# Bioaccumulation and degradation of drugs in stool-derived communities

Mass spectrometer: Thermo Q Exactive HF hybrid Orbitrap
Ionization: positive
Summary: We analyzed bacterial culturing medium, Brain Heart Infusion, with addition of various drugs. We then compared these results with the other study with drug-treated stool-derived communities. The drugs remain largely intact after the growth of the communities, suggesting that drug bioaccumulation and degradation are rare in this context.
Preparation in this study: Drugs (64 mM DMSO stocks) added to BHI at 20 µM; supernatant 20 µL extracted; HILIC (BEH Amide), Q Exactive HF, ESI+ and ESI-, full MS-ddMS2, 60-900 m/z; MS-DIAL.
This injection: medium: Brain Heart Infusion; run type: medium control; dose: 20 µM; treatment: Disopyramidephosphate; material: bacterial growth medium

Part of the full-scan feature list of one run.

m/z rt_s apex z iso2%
285.894 20 4.8e6 - -
72.081 20 4.1e6 - -
142.962 20 3.4e6 1 9
464.723 20 3.2e6 1 20
143.959 20 3.1e6 - -
140.962 20 2.8e6 - -
142.959 20 2.1e6 - -
111.969 20 2.1e6 - -
233.915 20 2.1e6 - -
235.913 20 1.8e6 - -
88.076 20 1.8e6 - -
100.112 20 1.4e6 - -
286.891 20 1.4e6 - -
145.979 20 1.3e6 - -
366.798 20 1.3e6 - -
95.974 20 1.2e6 - -
141.954 20 1.1e6 - -
100.932 20 1.0e6 - -
96.081 20 9.9e5 - -
130.098 20 9.5e5 - -
129.102 20 9.0e5 - -
281.127 20 9.0e5 - -
118.123 20 8.4e5 - -
141.952 20 8.4e5 - -
462.727 20 8.3e5 1 -
137.107 20 8.0e5 - -
125.107 20 7.6e5 - -
104.107 20 7.1e5 - -
115.095 20 7.0e5 - -
114.964 20 6.8e5 - -
141.965 20 6.7e5 - -
141.927 20 6.2e5 - -
96.962 20 5.6e5 - -
147.978 20 5.6e5 - -
368.793 20 5.3e5 - -
436.728 20 4.9e5 - -
212.074 20 4.8e5 - -
146.948 20 4.7e5 - -
99.011 20 4.4e5 - -
141.949 20 4.3e5 - -
96.972 20 4.2e5 - -
155.974 20 4.0e5 - -
363.801 20 3.6e5 - -
98.970 20 3.6e5 - -
131.930 20 3.3e5 - -
336.803 21 3.3e6 - -
118.065 21 3.0e6 - -
505.749 21 2.3e6 1 -
364.798 21 1.8e6 - -
303.904 21 1.8e6 - -
111.020 21 1.8e6 - -
72.938 21 1.7e6 - -
128.951 21 1.2e6 - -
107.071 21 1.0e6 - -
291.885 21 9.4e5 - -
116.972 21 7.8e5 - -
130.967 21 7.5e5 - -
125.972 21 7.1e5 - -
98.962 21 6.7e5 - -
437.814 21 5.9e5 - -
314.850 21 5.5e5 - -
210.058 21 5.2e5 - -
107.518 21 5.2e5 - -
334.807 21 4.8e5 - -
503.754 21 4.4e5 - -
108.518 21 4.3e5 - -
114.957 21 4.2e5 - -
403.829 21 4.1e5 - -
320.884 21 4.1e5 - -
195.994 21 4.0e5 - -
112.956 21 3.8e5 - -
384.808 21 3.5e5 - -
309.896 21 3.4e5 - -
538.723 21 3.4e5 - -
82.228 21 3.4e5 - -
326.920 21 3.1e6 - -
142.991 21 1.1e6 - -
183.985 21 9.1e5 - -
177.980 21 5.1e5 - -
377.829 21 5.0e5 - -
313.929 21 4.5e5 - -
160.964 21 3.8e5 - -
302.916 21 3.6e5 - -
166.098 21 1.9e6 1 -
125.071 21 1.8e6 - -
405.824 21 1.6e6 1 83
180.159 21 1.5e6 - -
536.166 21 1.2e6 1 33
433.819 21 1.2e6 - -
332.911 21 1.1e6 - -
708.512 21 1.0e6 1 -
327.918 21 9.4e5 - -
129.959 21 8.3e5 - -
355.876 21 6.9e5 - -
400.845 21 6.4e5 - -
141.966 21 3.4e5 - -
169.977 22 1.2e6 - -
137.000 22 7.7e5 - -
318.887 22 6.7e5 - -
680.480 22 6.1e5 1 -
